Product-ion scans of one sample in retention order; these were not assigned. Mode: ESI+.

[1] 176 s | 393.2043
BEGIN PEAKS
- 149.023 | 152
- 167.035 | 37
- 170.209 | 23
- 205.134 | 28
- 208.094 | 999
- 209.095 | 151
- 211.097 | 23
- 211.129 | 34
- 349.186 | 23
- 368.165 | 20
END PEAKS

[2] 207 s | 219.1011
BEGIN PEAKS
- 143.030 | 556
- 157.019 | 856
- 165.069 | 699
- 168.821 | 842
- 177.101 | 813
- 192.072 | 571
- 198.056 | 928
- 203.057 | 999
END PEAKS

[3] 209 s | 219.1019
BEGIN PEAKS
- 119.083 | 424
- 130.027 | 484
- 131.042 | 434
- 153.020 | 575
- 157.024 | 625
- 164.054 | 575
- 165.072 | 999
- 183.079 | 676
- 203.069 | 434
- 217.080 | 888
END PEAKS

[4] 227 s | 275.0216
BEGIN PEAKS
- 164.023 | 37
- 168.068 | 38
- 181.075 | 66
- 195.093 | 228
- 196.098 | 129
- 211.108 | 36
- 214.086 | 36
- 221.133 | 36
- 259.994 | 355
- 260.996 | 65
- 261.993 | 233
- 262.146 | 70
- 262.997 | 44
- 275.018 | 999
END PEAKS

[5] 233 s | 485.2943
BEGIN PEAKS
- 193.086 | 334
- 213.098 | 326
- 287.126 | 356
- 304.199 | 446
- 337.253 | 604
- 412.286 | 999
- 413.281 | 686
- 430.293 | 420
- 448.308 | 596
- 466.317 | 724
- 470.286 | 712
- 483.232 | 364
- 483.270 | 326
- 485.288 | 845
END PEAKS

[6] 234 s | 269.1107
BEGIN PEAKS
- 105.074 | 29
- 109.098 | 38
- 169.085 | 32
- 204.128 | 28
- 207.065 | 26
- 227.054 | 26
- 240.162 | 62
- 241.164 | 35
- 255.109 | 27
- 266.124 | 27
- 267.093 | 37
- 267.128 | 26
- 267.161 | 54
- 269.108 | 999
END PEAKS

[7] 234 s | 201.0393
BEGIN PEAKS
- 48.924 | 73
- 79.036 | 76
- 152.059 | 98
- 171.116 | 80
- 184.035 | 999
- 185.039 | 146
- 199.119 | 68
- 201.037 | 340
END PEAKS

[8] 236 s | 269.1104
BEGIN PEAKS
- 149.097 | 36
- 155.091 | 42
- 173.093 | 36
- 178.090 | 27
- 181.051 | 27
- 183.082 | 27
- 202.791 | 29
- 206.081 | 28
- 231.132 | 50
- 234.772 | 36
- 256.104 | 35
- 267.096 | 47
- 267.153 | 47
- 269.108 | 999
END PEAKS

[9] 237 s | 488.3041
BEGIN PEAKS
- 238.112 | 55
- 313.092 | 55
- 338.247 | 85
- 344.172 | 54
- 378.155 | 55
- 412.287 | 118
- 413.264 | 123
- 413.355 | 53
- 414.286 | 63
- 421.244 | 55
- 470.281 | 91
- 485.293 | 69
- 485.797 | 54
- 488.299 | 999
END PEAKS

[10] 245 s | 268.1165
BEGIN PEAKS
- 107.079 | 625
- 115.032 | 692
- 151.048 | 670
- 152.062 | 713
- 167.068 | 878
- 181.092 | 604
- 195.114 | 658
- 209.113 | 658
- 215.091 | 625
- 238.132 | 582
- 253.090 | 538
- 261.191 | 549
- 266.095 | 560
- 266.173 | 999
END PEAKS

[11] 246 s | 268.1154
BEGIN PEAKS
- 121.101 | 610
- 122.059 | 649
- 135.086 | 843
- 147.033 | 908
- 169.085 | 753
- 179.076 | 753
- 190.058 | 791
- 194.108 | 649
- 207.133 | 610
- 209.115 | 584
- 235.202 | 779
- 243.097 | 896
- 253.086 | 999
- 266.180 | 739
END PEAKS

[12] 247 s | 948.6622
BEGIN PEAKS
- 337.251 | 79
- 412.286 | 291
- 413.287 | 64
- 430.296 | 246
- 448.302 | 75
- 466.308 | 168
- 467.315 | 74
- 483.352 | 59
- 488.297 | 999
- 488.386 | 82
- 489.300 | 160
- 504.261 | 152
- 931.624 | 162
- 932.629 | 83
END PEAKS

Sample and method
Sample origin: Cyanobacteria
Acquired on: maXis
Preparation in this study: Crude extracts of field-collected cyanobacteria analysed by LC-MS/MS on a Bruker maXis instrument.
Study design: A crude extract library of field-collected marine cyanobacteria from Panama and the Red Sea, profiled by LC-MS/MS for natural product discovery. Each run is a different field collection, with no designed comparison between groups.
Method: maXis LC-MS/MS
Material: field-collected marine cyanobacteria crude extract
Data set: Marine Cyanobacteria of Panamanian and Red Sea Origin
